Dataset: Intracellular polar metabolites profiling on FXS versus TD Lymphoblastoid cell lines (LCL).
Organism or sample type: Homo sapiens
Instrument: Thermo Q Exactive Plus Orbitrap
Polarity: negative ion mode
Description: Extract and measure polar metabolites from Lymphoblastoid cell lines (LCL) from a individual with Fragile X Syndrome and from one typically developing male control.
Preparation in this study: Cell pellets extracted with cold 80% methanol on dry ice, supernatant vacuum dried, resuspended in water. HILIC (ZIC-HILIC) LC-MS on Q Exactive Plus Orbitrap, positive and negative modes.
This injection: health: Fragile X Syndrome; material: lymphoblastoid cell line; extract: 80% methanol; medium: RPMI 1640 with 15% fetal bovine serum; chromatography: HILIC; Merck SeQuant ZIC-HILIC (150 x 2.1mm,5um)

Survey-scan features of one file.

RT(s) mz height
420 135.044 1.5e5
420 151.075 4.4e4
420 348.087 9.1e4
421 115.039 2.3e5
421 147.067 2.3e5
421 108.019 2.1e5
421 71.012 1.9e5
421 93.008 1.8e5
421 138.066 1.7e5
421 90.970 1.6e5
421 94.003 1.4e5
421 137.035 1.1e5
421 180.957 9.3e4
421 160.062 9.3e4
421 115.014 8.5e4
421 76.003 8.0e4
421 120.019 7.9e4
421 174.078 7.0e4
421 124.039 6.8e4
421 203.093 6.8e4
421 159.030 6.4e4
421 135.067 6.1e4
421 200.057 5.9e4
421 104.024 5.8e4
421 137.046 5.3e4
421 167.070 5.1e4
421 162.030 4.9e4
421 125.060 4.4e4
421 203.057 4.4e4
421 97.003 4.4e4
421 94.040 4.1e4
421 334.992 3.9e4
421 111.008 3.8e4
423 121.051 4.1e5
423 172.062 1.5e5
423 134.071 1.4e5
423 190.073 1.3e5
423 119.024 1.2e5
423 123.019 1.2e5
423 184.062 1.2e5
423 210.078 9.8e4
423 158.046 9.6e4
423 165.077 8.8e4
423 200.094 8.7e4
423 161.082 8.1e4
423 188.057 7.9e4
423 174.066 7.8e4
423 164.082 7.6e4
423 178.061 7.3e4
423 147.030 6.6e4
423 156.056 6.0e4
423 204.088 5.6e4
423 176.057 5.6e4
423 83.012 5.4e4
423 142.040 5.3e4
423 169.051 5.0e4
423 180.077 5.0e4
423 188.093 4.7e4
423 172.070 4.7e4
423 162.040 4.2e4
423 155.035 4.1e4
424 214.073 9.4e4
424 137.096 4.2e4
426 71.012 2.0e5
426 74.992 1.7e5
426 135.023 1.3e5
426 108.038 1.0e5
426 242.052 1.0e5
426 146.054 8.5e4
426 222.098 7.2e4
426 135.019 7.2e4
426 98.035 6.5e4
426 191.093 6.1e4
426 213.077 4.5e4
426 176.082 4.3e4
427 315.094 3.1e5
427 113.023 1.7e5
427 367.105 1.7e5
427 116.024 9.0e4
427 162.078 7.8e4
427 211.073 6.3e4
427 366.109 6.2e4
427 199.062 4.9e4
427 125.899 4.8e4
427 158.035 4.5e4
427 108.032 4.3e4
427 217.952 4.1e4
427 217.072 4.0e4
427 144.066 3.9e4
428 293.049 1.7e5
428 243.062 7.1e4
428 403.556 5.9e4
428 185.111 4.3e4
428 156.110 3.7e4
429 322.083 1.7e5
430 123.901 1.4e5
430 279.053 1.1e5
430 220.007 9.0e4
430 173.092 5.7e4
430 157.011 5.1e4
430 99.007 4.5e4
430 112.022 3.7e4
431 362.103 9.8e4
431 125.023 5.1e4
431 78.958 4.8e4
432 303.059 7.6e4
433 183.138 4.4e4
434 259.816 5.7e4
434 192.988 5.3e4
434 164.038 4.8e4
434 335.050 4.4e4
434 180.925 4.2e4
434 88.003 4.1e4
434 178.814 3.9e4
434 257.819 1.7e5
434 255.822 1.7e5
436 91.029 3.2e5
436 173.828 1.5e5
436 258.982 7.0e4
437 201.801 9.9e4
437 260.980 8.0e4
437 144.029 6.7e4
437 193.815 4.3e4
437 232.801 3.8e4
439 170.832 3.9e5
439 80.915 3.1e5
439 168.835 2.3e5
439 172.829 2.2e5
439 152.871 1.8e5
439 283.030 1.7e5
439 211.001 1.5e5
439 319.007 8.3e4
439 134.046 7.5e4
439 174.828 7.1e4
439 303.002 6.9e4
439 153.868 5.9e4
439 256.003 5.0e4
439 229.072 4.4e4
439 236.799 4.1e4
440 201.077 1.1e5
440 208.789 7.5e4
440 256.059 6.5e4
440 230.801 4.8e4
440 132.899 4.6e4
440 361.007 4.4e4
440 262.996 1.6e5
441 80.964 3.0e5
441 260.998 1.8e5
441 74.960 8.2e4
441 239.004 7.1e4
441 286.046 6.7e4
441 170.828 6.2e4
441 138.859 5.8e4
441 159.904 4.5e4
441 198.808 4.4e4
441 164.082 4.3e4
441 231.803 4.0e4
441 360.961 3.7e4
443 287.912 1.2e5
443 192.051 9.4e4
443 259.059 9.2e4
443 135.894 8.6e4
443 159.844 8.3e4
443 140.045 8.2e4
443 195.010 6.4e4
443 261.056 5.9e4
443 162.078 5.8e4
443 362.027 5.5e4
443 307.041 5.2e4
443 246.806 5.2e4
443 111.008 4.4e4
443 338.966 7.7e4
444 193.013 1.9e5
444 114.030 1.3e5
444 152.883 1.3e5
444 144.868 1.2e5
444 306.049 9.9e4
444 177.859 9.1e4
444 118.000 5.9e4
444 475.111 5.4e4
444 125.060 4.2e4
444 154.927 3.8e4
445 441.000 5.5e4
445 302.989 3.8e4
446 80.915 4.0e5
446 78.917 3.9e5
446 363.023 2.4e5
446 136.876 1.8e5
446 138.874 1.7e5
446 110.925 1.6e5
446 371.137 1.5e5
446 150.885 1.3e5
446 112.922 1.3e5
446 206.071 1.3e5
446 243.045 7.6e4
446 140.871 7.5e4
446 116.003 7.0e4
446 154.880 6.4e4
446 182.861 5.2e4
446 208.845 5.0e4
